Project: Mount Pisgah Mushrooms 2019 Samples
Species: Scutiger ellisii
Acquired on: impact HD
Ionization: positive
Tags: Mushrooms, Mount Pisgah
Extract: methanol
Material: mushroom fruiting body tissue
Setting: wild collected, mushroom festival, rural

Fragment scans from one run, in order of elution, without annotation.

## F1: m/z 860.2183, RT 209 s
121.004 45
127.009 21
295.047 37
697.129 30
698.140 17
756.204 46
757.212 20
816.227 100
817.234 51
818.225 23

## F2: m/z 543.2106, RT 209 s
137.037 57
165.035 100
166.038 14
236.092 56
288.126 70
289.130 16
351.161 51
352.163 15
377.142 32
543.208 18

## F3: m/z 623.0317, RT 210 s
295.049 19
393.963 13
415.967 11
455.982 13
475.991 17
477.986 27
540.003 85
541.008 10
558.015 27
623.031 100

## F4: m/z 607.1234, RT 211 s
121.005 31
133.006 14
161.003 22
211.058 13
239.055 36
267.052 42
295.048 100
296.053 25
313.060 31
561.115 9

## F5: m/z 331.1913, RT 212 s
118.040 6
121.005 3
132.058 12
143.051 3
144.059 100
145.062 8
146.038 26
171.072 10
188.053 13
217.081 5

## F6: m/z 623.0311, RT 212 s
295.048 15
313.061 26
393.964 16
413.973 12
455.980 12
475.990 15
477.986 26
540.004 73
558.014 26
623.032 100

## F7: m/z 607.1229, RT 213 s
121.004 18
133.005 7
161.003 10
211.060 6
239.056 19
267.052 26
295.048 78
296.053 17
313.060 100
314.064 20

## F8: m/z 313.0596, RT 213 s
121.004 100
133.005 27
135.021 15
173.005 40
211.058 17
219.012 24
221.046 24
227.102 20
239.055 43
313.061 40

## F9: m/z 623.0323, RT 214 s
295.050 20
313.058 22
393.964 15
413.970 13
455.982 16
475.987 16
477.985 31
540.004 81
558.015 24
623.032 100

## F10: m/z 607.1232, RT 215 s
121.004 26
133.005 4
161.003 9
239.055 12
267.053 19
268.057 4
295.048 53
296.053 10
313.060 100
314.064 18

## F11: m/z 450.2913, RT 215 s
110.047 95
112.063 7
121.078 11
139.090 9
156.056 100
406.299 97
407.300 20
408.313 11
434.294 7
450.291 13

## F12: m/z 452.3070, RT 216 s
95.034 5
110.046 47
112.061 4
139.089 4
156.056 41
406.300 36
407.301 12
408.313 5
450.290 9
452.306 100

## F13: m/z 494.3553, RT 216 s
95.034 13
113.046 39
279.157 12
295.049 5
389.271 6
391.288 100
392.291 27
448.348 5
450.364 87
451.367 25

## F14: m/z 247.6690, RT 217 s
93.043 8
95.034 35
97.014 10
105.045 10
121.016 34
121.077 10
139.028 82
154.113 11
198.106 100
199.109 12

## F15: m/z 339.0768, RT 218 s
121.005 100
147.023 53
175.022 25
223.058 29
239.056 27
247.011 39
251.080 28
252.088 34
320.118 25
323.044 32

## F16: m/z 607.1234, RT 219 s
121.005 26
133.006 14
161.003 22
211.059 15
239.056 33
267.052 37
295.048 100
296.053 23
313.060 27
561.116 10

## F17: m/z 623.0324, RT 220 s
393.964 17
413.970 10
415.965 11
455.981 16
475.992 17
477.984 31
540.003 82
541.007 11
558.014 27
623.032 100

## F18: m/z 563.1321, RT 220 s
121.004 100
122.009 16
136.052 15
184.055 45
239.056 21
295.051 22
383.080 13
411.077 14
429.091 30
563.127 15

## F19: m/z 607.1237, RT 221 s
121.005 28
133.006 17
161.003 23
211.059 18
239.056 32
267.052 36
295.048 100
296.053 23
313.060 26
561.115 8

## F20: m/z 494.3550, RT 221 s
95.034 21
113.046 28
251.125 11
389.273 4
391.288 100
392.292 30
393.294 4
450.364 71
451.367 24
452.369 4

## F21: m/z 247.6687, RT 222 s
83.058 11
95.034 32
97.013 13
121.015 38
139.028 79
154.112 22
163.104 9
177.119 20
198.106 100
236.197 12

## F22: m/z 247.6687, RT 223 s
83.057 17
95.034 61
97.013 11
121.016 46
139.028 98
154.113 35
177.119 21
198.106 100
199.110 10
236.196 10

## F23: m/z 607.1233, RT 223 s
121.005 24
133.006 12
161.003 21
211.059 11
239.055 25
267.052 35
295.048 100
296.052 22
561.117 10
589.113 8

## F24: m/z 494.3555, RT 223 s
95.034 27
113.047 38
121.004 11
251.123 11
320.176 9
352.053 10
391.289 100
392.291 35
450.365 72
451.367 17

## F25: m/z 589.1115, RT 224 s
121.005 47
133.006 25
161.003 27
211.059 15
239.054 30
267.050 40
294.065 49
295.048 100
296.051 17
297.061 16

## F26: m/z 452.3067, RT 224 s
95.034 2
110.046 28
112.062 2
141.104 2
156.056 30
157.060 2
406.299 31
407.301 9
408.313 5
452.307 100

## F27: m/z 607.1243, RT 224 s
121.005 30
133.005 16
161.003 19
211.059 11
239.055 27
267.052 29
295.049 100
296.052 23
313.060 9
589.112 6

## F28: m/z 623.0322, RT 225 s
295.048 14
393.963 21
413.969 10
415.966 14
455.983 14
475.989 18
477.985 31
540.004 86
558.015 28
623.032 100

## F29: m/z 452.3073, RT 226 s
95.034 5
110.046 46
141.105 5
156.056 41
391.289 9
406.300 41
407.301 13
408.313 5
450.363 5
452.307 100

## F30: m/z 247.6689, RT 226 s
81.042 6
95.034 23
97.014 13
121.016 43
139.028 89
140.032 7
154.112 7
189.121 9
198.106 100
199.109 8

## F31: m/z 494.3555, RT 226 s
95.034 25
113.047 3
141.106 5
391.288 100
392.292 28
393.294 4
407.284 3
450.364 62
451.367 19
452.370 3

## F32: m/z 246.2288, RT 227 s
93.019 11
95.034 32
95.059 7
97.013 23
121.016 76
133.054 10
139.028 100
147.070 9
189.120 10
198.107 51

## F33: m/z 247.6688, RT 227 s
95.034 29
95.059 9
97.015 15
121.016 52
139.028 93
147.071 6
154.113 7
189.120 12
198.106 100
199.109 8

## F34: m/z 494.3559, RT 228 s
95.034 31
141.106 6
152.062 6
198.069 7
391.289 100
392.292 26
404.286 12
450.363 52
451.368 14
492.304 27

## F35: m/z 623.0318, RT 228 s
295.049 22
393.962 17
415.966 11
455.983 13
475.989 17
477.986 29
540.004 79
541.008 10
558.016 29
623.031 100

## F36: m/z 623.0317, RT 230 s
121.005 26
239.056 28
267.052 39
284.056 16
295.048 100
296.052 16
477.985 32
540.004 76
558.014 24
623.031 95

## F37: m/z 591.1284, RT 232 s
121.004 15
161.003 7
239.055 10
267.052 10
280.060 12
295.047 11
296.053 5
313.060 100
314.063 16
591.127 8

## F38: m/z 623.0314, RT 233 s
295.048 12
393.963 18
413.972 11
415.967 11
455.983 15
475.989 17
477.985 32
540.003 86
558.016 27
623.032 100

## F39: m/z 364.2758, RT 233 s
70.037 15
96.054 10
149.078 9
223.059 15
234.133 24
252.144 10
279.050 12
307.050 9
322.260 15
364.275 100

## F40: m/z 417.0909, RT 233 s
121.004 100
122.006 13
123.020 18
133.005 37
161.004 38
211.061 17
239.057 13
267.054 11
295.048 19
417.088 17

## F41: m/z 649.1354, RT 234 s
121.005 35
161.002 19
239.055 19
267.052 29
295.049 100
296.052 28
313.060 16
355.072 23
561.113 14
589.110 10

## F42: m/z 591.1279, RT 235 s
121.004 75
161.005 23
239.055 42
267.052 26
279.052 16
283.045 26
295.046 100
296.053 20
313.060 93
314.065 21

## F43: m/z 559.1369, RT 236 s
161.003 25
223.059 55
224.064 9
225.074 8
251.056 22
279.053 100
280.059 52
281.068 66
282.072 11
465.092 11

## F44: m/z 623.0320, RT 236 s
121.005 9
295.048 12
393.963 17
415.967 11
455.984 15
475.991 15
477.987 29
540.003 87
558.014 29
623.031 100

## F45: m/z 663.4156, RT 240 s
121.004 20
295.048 18
296.054 11
333.164 36
335.210 42
336.216 11
351.177 100
352.180 22
353.222 15
622.032 10

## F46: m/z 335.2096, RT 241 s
107.063 4
147.095 7
163.090 4
171.003 3
175.091 3
239.055 10
250.129 5
317.200 20
333.160 7
335.210 100

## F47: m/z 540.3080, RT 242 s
95.034 29
139.028 7
154.113 100
155.116 11
198.107 100
199.109 12
200.068 3
373.276 6
496.317 10
540.308 25

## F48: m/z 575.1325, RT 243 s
121.005 17
161.002 4
223.059 9
279.053 8
280.060 4
295.046 7
297.065 100
298.067 23
555.380 7
573.385 4

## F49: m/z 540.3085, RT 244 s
95.034 36
139.028 10
154.113 100
155.115 9
198.106 94
199.109 10
335.247 5
373.276 6
496.317 8
540.309 17

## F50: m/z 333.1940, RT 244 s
121.004 3
143.063 2
207.083 5
259.072 9
287.069 16
305.080 8
315.182 37
316.184 7
331.150 2
333.193 100

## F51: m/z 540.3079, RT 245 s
95.034 44
139.028 7
154.113 96
155.116 12
198.107 100
199.109 11
200.068 5
335.248 6
496.319 10
540.308 19

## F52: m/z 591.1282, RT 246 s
121.005 16
219.014 4
223.060 4
239.056 3
267.052 4
279.052 5
280.061 7
295.050 3
313.060 100
314.063 19

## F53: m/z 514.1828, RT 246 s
121.004 12
137.038 60
165.034 100
304.123 95
322.132 38
323.137 13
330.102 10
348.117 25
426.169 18
455.210 24

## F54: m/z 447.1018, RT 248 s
109.076 10
121.004 100
132.079 9
152.035 82
153.021 12
157.039 15
211.058 9
349.299 18
430.271 29
431.272 14

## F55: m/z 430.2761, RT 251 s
121.004 6
136.039 100
137.025 38
139.028 14
228.184 8
335.250 7
351.176 10
369.184 15
387.203 8
430.272 7

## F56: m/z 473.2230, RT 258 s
120.942 14
149.110 9
194.985 35
335.249 25
357.230 12
375.243 11
437.199 16
455.214 100
456.217 31
456.313 10

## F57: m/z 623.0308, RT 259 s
331.943 11
351.953 9
393.965 11
415.967 9
455.984 16
475.990 16
477.985 34
540.003 81
558.016 25
623.032 100

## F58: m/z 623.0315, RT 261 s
393.963 18
413.970 10
415.968 11
455.981 14
475.991 14
477.985 31
540.004 80
541.007 8
558.018 27
623.030 100

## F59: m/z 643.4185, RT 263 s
333.194 100
334.197 21
335.209 63
336.213 8

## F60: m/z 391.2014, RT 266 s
209.111 6
275.165 3
292.192 10
293.176 8
302.174 12
303.180 2
331.177 29
332.181 5
376.251 100
377.256 13
